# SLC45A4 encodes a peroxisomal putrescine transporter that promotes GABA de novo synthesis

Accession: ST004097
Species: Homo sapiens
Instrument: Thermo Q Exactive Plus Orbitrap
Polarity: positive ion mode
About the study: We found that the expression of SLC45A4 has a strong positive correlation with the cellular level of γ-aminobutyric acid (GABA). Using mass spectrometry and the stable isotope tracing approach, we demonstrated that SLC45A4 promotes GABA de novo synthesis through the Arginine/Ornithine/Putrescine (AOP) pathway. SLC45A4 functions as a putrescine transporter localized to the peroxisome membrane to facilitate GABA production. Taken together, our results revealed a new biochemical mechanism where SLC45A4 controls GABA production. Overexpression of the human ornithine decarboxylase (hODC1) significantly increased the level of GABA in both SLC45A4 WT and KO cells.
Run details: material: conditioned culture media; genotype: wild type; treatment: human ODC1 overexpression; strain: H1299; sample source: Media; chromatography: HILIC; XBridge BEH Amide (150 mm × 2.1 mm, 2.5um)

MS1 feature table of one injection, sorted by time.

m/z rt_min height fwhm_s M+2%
173.129 16.09 4.6e4 9 -
173.081 16.10 4.9e4 9 -
222.149 16.10 4.6e4 35 -
313.257 16.10 1.4e5 176 -
548.365 16.10 1.3e5 178 -
227.176 16.10 5.9e4 165 -
278.212 16.10 5.5e4 10 -
473.302 16.10 4.7e4 10 -
252.189 16.10 4.5e4 3 -
296.171 16.10 4.3e4 4 -
172.097 16.11 9.4e4 185 -
327.201 16.11 4.9e4 19 -
213.149 16.11 4.6e4 11 -
300.892 16.12 5.5e4 57 -
180.982 16.12 4.6e4 13 -
230.989 16.12 4.5e4 5 -
210.930 16.12 4.5e4 2 -
241.031 16.13 4.9e4 31 -
151.087 16.13 4.6e4 23 -
141.102 16.13 4.7e4 2 -
206.129 16.13 4.6e4 7 -
144.928 16.15 4.8e4 11 -
219.123 16.15 1.0e5 178 -
207.159 16.16 5.5e4 13 -
392.265 16.16 4.4e4 4 -
237.164 16.17 4.9e4 11 -
189.124 16.17 4.5e4 5 -
196.133 16.18 4.4e4 3 -
135.102 16.20 5.5e4 156 -
200.989 16.20 4.7e4 20 -
181.122 16.20 4.4e4 5 -
142.939 16.20 4.3e4 17 -
224.149 16.21 5.2e4 180 -
239.164 16.21 4.6e4 10 -
213.160 16.21 4.4e4 16 -
210.930 16.21 4.4e4 12 -
414.270 16.21 5.2e4 41 -
216.979 16.21 4.4e4 2 -
503.331 16.21 4.4e4 4 -
73.029 16.23 7.3e4 356 -
401.207 16.23 5.1e4 10 -
202.144 16.24 9.0e4 159 -
451.289 16.24 5.7e4 22 -
212.128 16.24 5.1e4 109 -
214.180 16.25 5.0e4 50 -
385.091 16.25 4.5e4 10 -
182.082 16.25 4.9e4 46 -
246.170 16.26 4.6e4 6 -
240.885 16.26 4.6e4 12 -
179.118 16.26 4.3e4 13 -
123.056 16.27 2.0e5 198 -
227.128 16.27 7.9e4 123 -
167.107 16.27 7.5e4 146 -
328.212 16.27 6.5e4 96 -
205.107 16.27 4.5e4 4 -
111.067 16.27 4.4e4 8 -
241.148 16.28 4.4e4 1 -
205.143 16.28 6.0e4 355 -
407.262 16.28 4.6e4 5 -
173.081 16.28 4.4e4 10 -
191.092 16.29 4.7e4 5 -
198.185 16.29 4.6e4 41 -
150.092 16.29 4.4e4 2 -
202.108 16.30 4.9e4 32 -
131.071 16.30 1.9e5 173 -
341.252 16.30 6.7e4 153 -
255.207 16.30 4.7e4 38 -
241.031 16.30 4.4e4 4 -
180.160 16.30 4.4e4 12 -
176.092 16.30 4.4e4 2 -
322.186 16.31 1.7e5 130 -
168.102 16.31 9.1e4 655 -
198.113 16.31 6.4e4 330 -
429.275 16.31 5.4e4 32 -
437.793 16.31 5.0e4 10 -
239.164 16.31 4.8e4 42 -
448.276 16.31 4.6e4 8 -
392.265 16.31 4.4e4 11 -
252.189 16.31 4.4e4 5 -
166.052 16.31 5.0e4 4 -
271.079 16.34 1.8e5 110 -
216.123 16.34 4.7e4 24 -
280.163 16.34 1.8e5 197 -
196.097 16.34 8.8e4 120 -
278.212 16.34 5.2e4 45 -
84.045 16.34 4.8e4 38 -
326.196 16.35 5.2e4 18 -
187.144 16.35 5.0e4 6 -
284.185 16.35 4.7e4 14 -
125.096 16.35 4.5e4 10 -
266.124 16.35 4.4e4 7 -
211.097 16.35 8.4e4 12 -
451.288 16.35 5.5e4 2 -
213.149 16.36 4.9e4 7 -
206.129 16.36 4.4e4 14 -
395.239 16.37 4.9e4 20 -
123.117 16.38 4.7e4 17 -
184.097 16.39 5.2e4 46 -
234.134 16.40 2.0e5 168 -
236.150 16.40 4.9e4 16 -
139.076 16.40 4.7e4 19 -
169.086 16.40 7.7e4 133 -
241.105 16.40 4.9e4 12 -
144.928 16.41 4.5e4 8 -
219.110 16.41 5.2e4 26 -
280.954 16.41 5.1e4 17 -
272.259 16.41 4.6e4 12 -
126.066 16.42 5.0e4 64 -
266.160 16.42 5.0e4 5 -
120.102 16.42 4.4e4 7 -
242.175 16.43 1.1e5 185 -
180.982 16.43 4.8e4 14 -
181.122 16.43 4.5e4 8 -
194.139 16.43 4.3e4 6 -
240.884 16.44 5.0e4 8 -
180.160 16.44 4.5e4 10 -
158.118 16.44 5.9e4 728 -
195.114 16.47 9.5e4 100 -
95.086 16.47 6.0e4 146 -
114.055 16.47 4.4e4 17 -
228.144 16.47 1.2e5 237 -
208.935 16.47 1.1e5 161 -
171.102 16.47 8.1e4 134 -
210.113 16.47 8.0e4 157 -
162.113 16.47 5.3e4 8 -
219.110 16.47 5.0e4 7 -
228.160 16.47 4.7e4 4 -
326.196 16.47 4.4e4 5 -
211.096 16.48 7.7e4 3 -
182.082 16.48 5.4e4 22 -
147.113 16.48 4.8e4 7 -
415.780 16.48 4.6e4 10 -
222.149 16.48 4.6e4 6 -
429.275 16.48 6.2e4 5 -
230.917 16.48 4.5e4 19 -
148.061 16.49 4.9e4 22 -
186.149 16.49 4.8e4 12 -
395.239 16.49 4.7e4 10 -
156.102 16.50 8.4e4 327 -
160.062 16.50 5.7e4 106 -
166.052 16.50 4.8e4 7 -
169.123 16.50 4.4e4 4 -
200.989 16.51 5.1e4 8 -
267.120 16.53 7.5e4 147 -
327.201 16.53 5.3e4 14 -
393.265 16.54 1.2e5 162 -
211.097 16.54 8.4e4 10 -
240.885 16.54 4.9e4 8 -
201.124 16.54 4.9e4 29 -
266.124 16.54 4.8e4 4 -
448.276 16.54 4.6e4 8 -
180.160 16.54 4.6e4 26 -
284.186 16.54 4.4e4 5 -
305.159 16.54 1.4e5 138 -
186.113 16.54 1.0e5 183 -
351.178 16.54 5.6e4 89 -
227.212 16.54 5.5e4 87 -
376.211 16.54 5.5e4 53 -
213.160 16.54 4.6e4 19 -
179.128 16.55 5.8e4 97 -
385.091 16.55 4.6e4 7 -
392.265 16.55 4.3e4 14 -
181.134 16.57 5.2e4 37 -
206.129 16.57 4.7e4 8 -
236.150 16.57 4.4e4 4 -
107.071 16.57 1.0e5 174 -
142.086 16.57 6.0e4 148 -
180.982 16.57 4.8e4 4 -
203.934 16.57 4.8e4 7 -
173.129 16.57 4.4e4 23 -
401.207 16.58 4.7e4 12 -
168.066 16.59 5.0e4 24 -
147.113 16.59 4.8e4 7 -
230.175 16.60 8.1e4 160 -
407.262 16.60 4.8e4 4 -
284.186 16.61 4.6e4 15 -
224.113 16.62 2.5e5 617 -
217.118 16.62 6.7e4 133 -
222.149 16.62 5.3e4 9 -
437.793 16.62 5.2e4 12 -
139.087 16.62 4.4e4 4 -
166.086 16.63 1.3e5 654 -
206.129 16.63 4.5e4 7 -
237.164 16.63 4.8e4 22 -
473.302 16.64 5.1e4 7 -
196.133 16.64 4.6e4 12 -
153.091 16.65 6.9e4 144 -
110.072 16.65 5.0e4 25 -
429.275 16.65 4.8e4 10 -
272.259 16.65 4.4e4 4 -
97.065 16.66 6.2e4 172 -
202.108 16.67 4.5e4 12 -
606.370 16.67 5.2e4 10 -
211.096 16.69 8.3e4 5 -
240.885 16.69 4.9e4 3 -
288.254 16.69 4.5e4 2 -
103.051 16.70 6.7e4 132 -
176.103 16.70 5.0e4 10 -
240.108 16.70 4.5e4 25 -
148.061 16.70 4.4e4 4 -
